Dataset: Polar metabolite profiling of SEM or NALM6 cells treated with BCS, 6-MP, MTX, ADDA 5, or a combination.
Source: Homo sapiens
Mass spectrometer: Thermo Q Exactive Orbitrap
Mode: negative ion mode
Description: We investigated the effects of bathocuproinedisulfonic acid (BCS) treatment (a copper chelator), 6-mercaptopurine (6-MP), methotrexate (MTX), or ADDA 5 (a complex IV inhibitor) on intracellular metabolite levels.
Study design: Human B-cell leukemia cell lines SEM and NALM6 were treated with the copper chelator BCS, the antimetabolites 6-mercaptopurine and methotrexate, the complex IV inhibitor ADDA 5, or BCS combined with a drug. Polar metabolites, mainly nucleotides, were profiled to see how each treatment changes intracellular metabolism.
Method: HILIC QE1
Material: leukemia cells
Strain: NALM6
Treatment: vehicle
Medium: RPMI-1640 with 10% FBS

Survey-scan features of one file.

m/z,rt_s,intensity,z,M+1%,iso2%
229.977,407,1.7e6,-,-,-
246.062,407,1.7e6,-,-,-
125.025,407,1.7e6,-,-,-
406.044,407,1.6e6,-,-,-
118.015,407,1.6e6,-,-,-
260.993,407,1.5e6,-,-,-
362.055,407,1.5e6,1,4,-
113.025,407,1.5e6,-,-,-
346.079,407,1.4e6,-,-,-
390.037,407,1.4e6,-,-,-
350.054,407,1.4e6,-,-,-
247.046,407,1.3e6,-,-,-
245.031,407,1.2e6,-,-,-
362.994,407,1.2e6,-,-,-
102.020,407,1.2e6,-,-,-
335.063,407,1.2e6,-,-,-
334.059,407,1.2e6,-,-,-
292.068,407,1.2e6,-,-,-
277.057,407,1.2e6,-,-,-
393.050,407,1.1e6,-,-,-
276.041,407,1.1e6,-,-,-
274.058,407,1.1e6,-,-,-
275.042,407,1.0e6,-,-,-
185.987,407,1.0e6,-,-,-
275.998,407,1.0e6,-,-,-
407.064,407,1.0e6,-,-,-
284.042,407,1.0e6,-,-,-
377.074,407,9.8e5,-,-,-
198.005,407,9.5e5,-,-,-
166.015,407,9.5e5,-,-,-
303.036,407,9.4e5,-,-,-
302.052,407,9.4e5,-,-,-
380.987,407,9.3e5,-,-,-
263.041,407,9.3e5,-,-,-
366.057,407,8.5e5,-,-,-
161.046,407,8.2e5,-,-,-
261.967,407,8.0e5,-,-,-
278.013,407,7.7e5,-,-,-
263.078,407,7.7e5,-,-,-
265.057,407,7.3e5,-,-,-
